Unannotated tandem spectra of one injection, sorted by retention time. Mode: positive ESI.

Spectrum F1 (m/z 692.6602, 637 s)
(369.3509 m/z, 413), (370.3547 m/z, 999), (371.3582 m/z, 603)

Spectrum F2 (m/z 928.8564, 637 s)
(203.1789 m/z, 84), (269.2257 m/z, 67), (270.2282 m/z, 68)
(287.2360 m/z, 112), (288.2405 m/z, 107), (341.3027 m/z, 80)
(601.5176 m/z, 455), (603.5320 m/z, 66), (605.5488 m/z, 338)
(606.5533 m/z, 999), (607.5568 m/z, 979), (625.5198 m/z, 72)
(626.5214 m/z, 284), (627.5272 m/z, 422), (628.5378 m/z, 278)
(629.5463 m/z, 774), (631.5656 m/z, 397), (911.7998 m/z, 544)

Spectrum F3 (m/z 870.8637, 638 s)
(264.2670 m/z, 172), (368.3811 m/z, 8), (392.3945 m/z, 15)
(549.5328 m/z, 14), (550.5413 m/z, 13), (573.4919 m/z, 54)
(575.4988 m/z, 13), (590.6224 m/z, 8), (592.5372 m/z, 9)
(599.5070 m/z, 37), (612.6699 m/z, 10), (614.6251 m/z, 186)
(853.7341 m/z, 10), (855.7283 m/z, 14), (867.9781 m/z, 11)
(868.0577 m/z, 19), (870.8631 m/z, 999)

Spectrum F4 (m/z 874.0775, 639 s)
(264.2668 m/z, 52), (552.5011 m/z, 44), (574.4907 m/z, 189)
(575.5031 m/z, 533), (576.5069 m/z, 999), (577.5124 m/z, 49)
(578.5348 m/z, 72), (599.5051 m/z, 304), (600.5062 m/z, 727)
(601.5183 m/z, 76), (602.5240 m/z, 247), (616.6354 m/z, 60)
(838.7516 m/z, 59), (856.7531 m/z, 476), (856.7944 m/z, 42)
(870.7533 m/z, 53)

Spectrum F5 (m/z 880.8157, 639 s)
(564.5422 m/z, 19), (575.5034 m/z, 133), (576.5055 m/z, 36)
(577.5146 m/z, 232), (578.5148 m/z, 124), (579.5282 m/z, 297)
(580.5296 m/z, 156), (581.5332 m/z, 124), (582.5468 m/z, 67)
(583.5468 m/z, 50), (603.5333 m/z, 190), (604.5366 m/z, 42)
(605.5430 m/z, 89), (606.5457 m/z, 144), (607.5470 m/z, 94)
(620.5313 m/z, 22), (621.5359 m/z, 24), (880.8137 m/z, 999)

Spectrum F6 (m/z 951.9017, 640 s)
(264.2690 m/z, 69), (604.5366 m/z, 58), (625.5322 m/z, 74)
(626.5199 m/z, 51), (628.5311 m/z, 68), (629.5468 m/z, 47)
(631.5581 m/z, 44), (646.6501 m/z, 200), (647.6537 m/z, 468)
(881.7586 m/z, 999), (934.7859 m/z, 57), (951.8898 m/z, 383)

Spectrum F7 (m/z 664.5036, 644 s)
(148.1171 m/z, 41), (369.3522 m/z, 784), (496.2761 m/z, 454)
(552.3260 m/z, 160), (552.3414 m/z, 639), (608.3977 m/z, 880)
(629.5241 m/z, 512), (629.5448 m/z, 999), (629.5679 m/z, 85)
(646.5659 m/z, 86), (647.5445 m/z, 692), (664.4984 m/z, 438)

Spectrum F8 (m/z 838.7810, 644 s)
(184.0728 m/z, 75), (537.4847 m/z, 219), (551.5047 m/z, 220)
(565.5170 m/z, 479), (579.5408 m/z, 217), (761.5071 m/z, 167)
(773.5416 m/z, 178), (773.5787 m/z, 38), (791.5530 m/z, 133)
(821.7584 m/z, 26), (838.7836 m/z, 999)

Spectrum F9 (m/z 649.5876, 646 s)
(81.0759 m/z, 7), (243.2120 m/z, 13), (361.3080 m/z, 92)
(369.3533 m/z, 92), (373.3136 m/z, 109), (649.5955 m/z, 999)

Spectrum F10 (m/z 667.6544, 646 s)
(369.3509 m/z, 607), (370.3543 m/z, 999)

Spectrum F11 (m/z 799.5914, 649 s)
(343.1954 m/z, 488), (397.3810 m/z, 182), (797.0583 m/z, 25)
(799.5901 m/z, 999)

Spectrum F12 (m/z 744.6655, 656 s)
(369.3566 m/z, 81), (397.3824 m/z, 999), (744.6632 m/z, 234)

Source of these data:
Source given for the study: Homo sapiens/Rattus norvegicus
Study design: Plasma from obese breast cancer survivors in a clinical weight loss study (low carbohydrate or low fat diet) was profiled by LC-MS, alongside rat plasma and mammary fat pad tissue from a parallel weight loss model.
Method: QTOF positive mode
Dataset: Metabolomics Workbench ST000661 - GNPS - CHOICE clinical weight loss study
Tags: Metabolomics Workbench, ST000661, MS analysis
